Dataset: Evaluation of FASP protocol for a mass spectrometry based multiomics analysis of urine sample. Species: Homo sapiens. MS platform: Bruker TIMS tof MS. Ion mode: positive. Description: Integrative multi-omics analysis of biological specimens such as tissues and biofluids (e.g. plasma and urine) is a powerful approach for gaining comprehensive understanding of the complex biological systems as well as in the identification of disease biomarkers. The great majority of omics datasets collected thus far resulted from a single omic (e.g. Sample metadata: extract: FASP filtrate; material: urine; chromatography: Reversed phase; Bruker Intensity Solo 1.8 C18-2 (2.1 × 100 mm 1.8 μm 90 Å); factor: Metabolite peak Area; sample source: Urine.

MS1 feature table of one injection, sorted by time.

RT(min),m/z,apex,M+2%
5.71,381.074,4.3e3,-
5.71,359.091,4.2e3,-
5.71,46.065,3.4e3,-
5.71,184.094,2.3e3,-
5.71,366.133,1.9e3,-
5.71,98.059,2.5e3,-
5.71,233.081,2.4e3,-
5.71,228.131,2.2e3,-
5.71,288.130,2.1e3,-
5.71,391.226,1.9e3,-
5.71,422.138,1.7e3,-
5.72,411.134,2.8e3,-
5.72,449.169,1.8e3,-
5.73,422.207,9.8e3,-
5.73,292.098,9.1e3,-
5.73,352.098,8.1e3,-
5.73,584.258,7.7e3,11
5.73,187.142,5.6e3,-
5.73,61.039,3.7e3,-
5.73,375.182,3.3e3,-
5.73,284.018,2.4e3,-
5.73,301.045,2.3e3,-
5.73,60.080,2.1e3,-
5.74,330.143,3.3e3,-
5.74,176.068,2.6e3,-
5.74,312.142,1.9e3,-
5.74,214.141,1.9e3,-
5.74,366.114,1.8e3,33
5.74,145.131,1.8e3,-
5.75,187.178,4.7e3,-
5.75,261.213,2.9e3,-
5.75,502.062,2.0e3,-
5.75,237.157,1.8e3,-
5.76,224.125,8.0e3,-
5.76,361.098,7.8e3,-
5.76,288.176,4.7e3,-
5.76,368.092,3.6e3,-
5.76,186.146,2.2e3,-
5.76,151.084,2.0e3,-
5.76,178.120,1.9e3,-
5.77,204.156,2.9e3,-
5.77,115.073,2.2e3,-
5.78,393.121,6.2e3,-
5.78,309.113,3.0e3,-
5.78,329.112,2.6e3,-
5.78,359.139,2.2e3,-
5.78,234.074,2.1e3,-
5.78,286.161,1.8e3,-
5.78,387.182,1.8e3,-
5.79,274.161,6.2e3,-
5.79,238.068,4.0e3,-
5.79,210.121,3.8e3,-
5.79,368.140,3.5e3,-
5.79,627.138,3.3e3,-
5.79,238.115,3.2e3,-
5.79,291.103,3.1e3,-
5.79,277.075,3.0e3,-
5.79,278.106,2.9e3,-
5.79,168.111,2.2e3,-
5.79,182.041,1.9e3,-
5.80,505.171,7.9e3,-
5.80,269.146,5.8e3,-
5.80,331.095,5.2e3,-
5.80,133.084,3.5e3,-
5.80,136.060,3.2e3,-
5.80,176.035,3.0e3,-
5.80,69.044,2.5e3,-
5.80,42.033,2.2e3,-
5.81,255.094,6.6e3,-
5.81,126.053,6.4e3,-
5.81,375.207,5.6e3,-
5.81,342.082,5.6e3,-
5.81,243.167,4.4e3,-
5.81,89.059,4.0e3,-
5.81,318.161,3.9e3,-
5.81,277.114,3.5e3,-
5.81,241.115,3.4e3,-
5.81,190.084,3.1e3,-
5.81,302.083,3.1e3,-
5.81,357.197,3.0e3,-
5.81,109.027,2.5e3,-
5.81,358.155,2.4e3,-
5.81,486.190,2.2e3,-
5.81,84.043,2.0e3,-
5.81,517.195,2.0e3,-
5.81,192.099,1.9e3,-
5.81,309.177,1.9e3,-
5.81,312.151,1.9e3,-
5.81,286.070,1.8e3,-
5.81,417.192,1.7e3,-
5.82,448.187,3.1e3,-
5.82,339.066,2.2e3,-
5.82,324.064,2.1e3,-
5.82,378.111,1.8e3,-
5.83,334.171,7.6e3,-
5.83,237.073,5.7e3,-
5.83,407.179,3.4e3,-
5.83,208.094,3.0e3,-
5.83,472.121,3.0e3,-
5.83,346.181,3.0e3,-
5.84,218.039,7.3e3,-
5.84,300.139,6.7e3,-
5.84,389.150,5.5e3,-
5.84,45.033,3.5e3,-
5.84,351.102,2.5e3,-
5.84,336.143,2.4e3,-
5.84,221.089,2.2e3,-
5.84,348.196,2.1e3,-
5.84,271.160,1.8e3,-
5.84,328.703,1.7e3,-
5.85,231.167,3.5e3,-
5.85,474.167,3.3e3,-
5.85,315.152,2.2e3,-
5.85,401.175,2.1e3,-
5.85,367.145,1.8e3,-
5.86,162.053,4.7e3,-
5.86,425.136,2.5e3,-
5.86,258.141,2.4e3,-
5.86,238.105,2.3e3,-
5.86,189.121,1.8e3,-
5.86,326.127,1.8e3,-
5.87,72.080,6.8e3,-
5.87,403.154,5.9e3,-
5.87,227.125,5.4e3,-
5.87,209.115,5.0e3,-
5.87,173.053,3.5e3,-
5.87,243.130,2.2e3,-
5.87,269.107,2.0e3,-
5.88,240.131,9.1e3,-
5.88,330.144,7.9e3,10
5.88,317.202,6.6e3,-
5.88,268.126,3.4e3,-
5.88,171.110,2.8e3,-
5.88,340.146,1.9e3,-
5.88,362.167,1.9e3,-
5.88,84.080,1.8e3,-
5.89,457.176,7.1e3,-
5.89,607.242,5.4e3,-
5.89,426.192,3.3e3,-
5.90,86.095,9.6e3,-
5.90,488.155,3.3e3,-
5.90,542.170,3.0e3,-
5.90,360.196,2.1e3,-
5.90,405.125,1.9e3,-
5.91,183.110,7.8e3,-
5.91,244.114,4.5e3,-
5.91,70.028,4.0e3,-
5.91,439.166,3.3e3,-
5.91,325.171,3.1e3,-
5.91,309.050,2.9e3,-
5.91,155.115,2.1e3,-
5.91,287.105,1.8e3,-
5.91,198.110,1.7e3,-
5.92,142.063,8.1e3,-
5.92,62.014,6.8e3,-
5.92,270.130,3.5e3,-
5.92,130.063,2.5e3,-
5.92,151.073,1.7e3,-
5.93,61.006,8.4e3,-
5.93,132.079,4.6e3,-
5.93,643.251,3.8e3,17
5.93,160.073,1.8e3,-
5.93,77.038,1.8e3,-
5.93,227.077,1.8e3,-
5.94,159.089,7.4e3,-
5.94,409.181,7.3e3,-
5.94,443.159,5.6e3,-
5.94,549.200,5.4e3,-
5.94,275.107,4.8e3,-
5.94,485.197,4.0e3,-
5.94,607.205,3.9e3,-
5.94,51.022,2.6e3,-
5.94,117.068,2.6e3,-
5.94,50.014,2.4e3,-
5.94,253.124,2.4e3,-
5.94,65.038,8.4e3,-
5.94,74.014,3.6e3,-
5.94,616.234,3.2e3,-
5.94,90.045,3.1e3,-
5.94,53.001,2.7e3,-
5.94,621.184,2.5e3,-
5.94,346.217,2.1e3,-
5.94,254.110,2.0e3,-
5.95,311.119,3.1e3,-
5.96,85.027,7.6e3,-
5.96,258.109,5.0e3,-
5.96,60.080,3.5e3,-
5.96,83.048,1.8e3,-
5.97,304.171,9.3e3,-
5.97,154.048,3.9e3,-
5.97,321.177,2.6e3,-
5.98,130.048,6.2e3,-
5.98,417.097,4.2e3,-
5.98,281.146,4.1e3,-
5.98,373.107,3.4e3,-
5.98,263.099,3.1e3,-
5.98,342.234,2.8e3,-
5.98,428.113,2.6e3,-
5.98,379.131,2.0e3,-
5.98,69.044,2.0e3,-
5.98,308.072,1.9e3,-
5.99,201.030,8.3e3,-
5.99,267.130,7.8e3,-
5.99,264.083,5.2e3,-
5.99,282.113,4.2e3,-
5.99,333.070,3.6e3,-
5.99,285.141,3.5e3,-
5.99,193.069,2.8e3,-
5.99,343.109,2.7e3,-
5.99,92.048,2.4e3,-
5.99,241.068,2.1e3,-
5.99,84.043,2.0e3,-
5.99,261.126,1.8e3,-
5.99,762.858,1.8e3,-
5.99,122.023,1.7e3,-
6.00,318.161,5.1e3,-
6.00,506.145,4.6e3,-
6.00,303.091,2.8e3,-
6.00,551.227,2.5e3,-
6.00,511.172,2.1e3,-
6.00,395.150,2.1e3,-
6.00,94.028,1.8e3,-
6.00,152.068,1.8e3,-
6.00,187.105,1.7e3,-
6.01,673.138,3.4e3,-
6.01,520.149,3.3e3,-
6.01,257.067,2.7e3,-
6.01,554.191,2.4e3,-
6.01,364.037,2.4e3,-
6.01,453.180,2.3e3,-
6.01,265.114,2.0e3,-
6.01,223.105,1.9e3,-
6.01,55.028,1.7e3,-
6.02,301.135,9.4e3,-
6.02,361.108,2.3e3,-
6.02,277.151,1.9e3,-
6.02,221.098,1.7e3,-
6.03,332.177,9.1e3,-
6.03,353.166,5.7e3,-
6.03,215.100,5.4e3,-
6.03,338.129,5.3e3,-
6.03,300.151,4.8e3,-
6.03,507.679,4.7e3,-
6.03,253.112,2.6e3,-
6.03,269.146,2.4e3,-
6.03,267.103,2.2e3,-
6.03,284.109,1.9e3,-
6.03,162.052,1.9e3,-
6.03,151.084,1.8e3,-
6.04,262.107,5.0e3,-
6.04,323.117,3.4e3,-
6.04,283.124,2.8e3,-
6.04,328.171,2.7e3,-
6.04,245.079,2.5e3,-
6.05,289.085,7.9e3,-
6.05,376.166,5.8e3,-
6.05,211.105,5.2e3,-
6.05,61.039,5.0e3,-
6.05,376.119,3.7e3,-
6.05,227.136,3.4e3,-
6.05,237.120,2.9e3,-
6.05,381.074,2.8e3,-
6.05,196.092,2.7e3,-
6.05,167.116,2.0e3,-
6.05,306.132,1.9e3,-
6.05,272.103,1.7e3,-
6.06,286.136,8.7e3,-
6.06,197.089,5.5e3,-
6.06,254.146,3.3e3,-
6.06,174.110,1.9e3,-
6.07,277.113,7.5e3,-
6.07,136.060,2.0e3,-
6.07,153.052,1.9e3,-
6.07,320.119,1.8e3,-
6.08,209.125,8.3e3,-
6.08,328.134,6.8e3,-
6.08,349.067,6.7e3,-
6.08,313.110,5.3e3,22
6.08,398.187,4.0e3,-
6.08,225.120,3.3e3,-
6.08,162.038,2.7e3,-
6.08,317.082,2.7e3,-
6.08,141.052,2.5e3,-
6.08,324.140,2.2e3,-
6.08,100.074,2.2e3,-
6.08,383.090,1.7e3,-
6.09,327.067,2.1e3,-
6.10,231.131,3.3e3,-
6.10,300.176,2.0e3,-
6.10,293.155,1.9e3,-
6.10,345.077,2.5e3,-
6.10,267.077,1.8e3,-
6.10,144.078,1.7e3,-
6.11,130.157,4.2e3,-
6.11,311.156,3.7e3,-
6.11,264.069,2.9e3,-
6.11,368.137,2.2e3,-
6.11,394.069,2.2e3,-
6.11,311.091,1.9e3,-
6.12,287.156,5.1e3,-
6.12,164.035,3.4e3,-
6.12,274.067,2.4e3,-
6.12,366.108,1.9e3,-
6.12,353.081,1.8e3,-
6.12,355.182,1.7e3,-
6.13,352.098,7.6e3,-
6.13,218.040,4.9e3,-
6.13,242.048,4.2e3,-
6.13,238.053,2.9e3,-
6.13,245.183,2.3e3,-
6.13,176.068,2.1e3,-
6.13,372.088,1.9e3,-
6.13,318.095,1.8e3,-
6.14,176.035,7.6e3,8
6.14,251.135,6.6e3,-
6.14,364.193,2.3e3,-
6.14,309.017,2.1e3,-
6.14,301.200,2.0e3,-
6.14,55.017,1.8e3,-
6.14,190.095,1.7e3,-
6.15,209.078,3.1e3,-
6.15,312.047,2.2e3,-
6.15,362.080,2.2e3,-
6.15,428.185,2.2e3,-
6.15,180.063,2.1e3,-
6.15,364.148,1.9e3,-
6.16,535.149,7.0e3,-
6.16,306.040,5.1e3,-
6.16,293.109,4.8e3,-
6.16,127.073,4.4e3,-
6.16,384.124,3.7e3,-
6.16,338.138,3.1e3,-
6.16,303.103,2.7e3,-
6.16,330.143,2.3e3,-
6.16,355.097,2.1e3,-
6.16,431.112,1.8e3,-
6.17,60.080,7.7e3,-
6.17,177.110,3.7e3,-
6.17,223.093,3.3e3,-
6.17,321.126,3.0e3,-
6.17,384.196,2.2e3,-
6.17,292.078,2.2e3,-
6.17,134.058,2.2e3,-
6.17,57.069,2.0e3,-
6.17,210.157,2.0e3,-
6.17,285.091,1.9e3,-
6.17,246.610,1.8e3,-
6.17,528.164,1.8e3,-
6.18,89.058,4.7e3,-
6.18,133.084,4.1e3,-
6.18,241.103,3.9e3,-
6.18,69.033,3.4e3,-
6.18,255.081,3.0e3,-
6.18,332.070,2.8e3,-
6.18,560.216,2.8e3,-
6.18,45.033,2.4e3,-
6.18,327.151,2.3e3,-
6.18,129.053,2.2e3,-
6.18,236.091,2.1e3,-
6.18,261.087,1.9e3,-
6.18,221.078,1.9e3,-
6.19,681.234,5.7e3,-
6.19,439.115,3.1e3,-
6.19,434.160,3.0e3,34
6.19,225.058,2.8e3,-
6.20,313.135,8.3e3,-
6.20,290.192,7.0e3,-
6.20,342.187,3.1e3,-
6.20,81.032,2.9e3,-
6.20,565.160,2.6e3,-
6.20,403.165,2.5e3,-
6.21,189.073,3.5e3,-
6.21,160.037,3.0e3,-
6.21,62.059,2.9e3,-
6.21,340.134,2.0e3,-
6.21,385.108,1.9e3,-
6.21,367.095,1.8e3,-
6.21,169.083,1.7e3,-
6.22,52.030,2.4e3,-
6.22,238.115,1.7e3,-
6.23,274.113,3.0e3,-
6.23,317.203,2.9e3,-
6.23,295.161,2.3e3,-
6.23,55.054,2.1e3,-
6.23,317.112,1.7e3,-
6.24,320.119,7.7e3,-
6.24,188.104,4.7e3,-
6.24,239.088,3.4e3,-
6.24,396.134,2.9e3,-
6.24,285.178,2.5e3,-
6.24,83.048,2.1e3,-
6.25,166.120,4.6e3,-
6.25,453.155,3.7e3,-
6.25,257.182,3.2e3,-
6.25,316.207,3.2e3,-
6.25,53.038,2.9e3,-
6.25,77.038,2.1e3,-
6.25,425.222,1.8e3,-
6.26,304.208,6.6e3,-
6.26,123.042,5.9e3,-
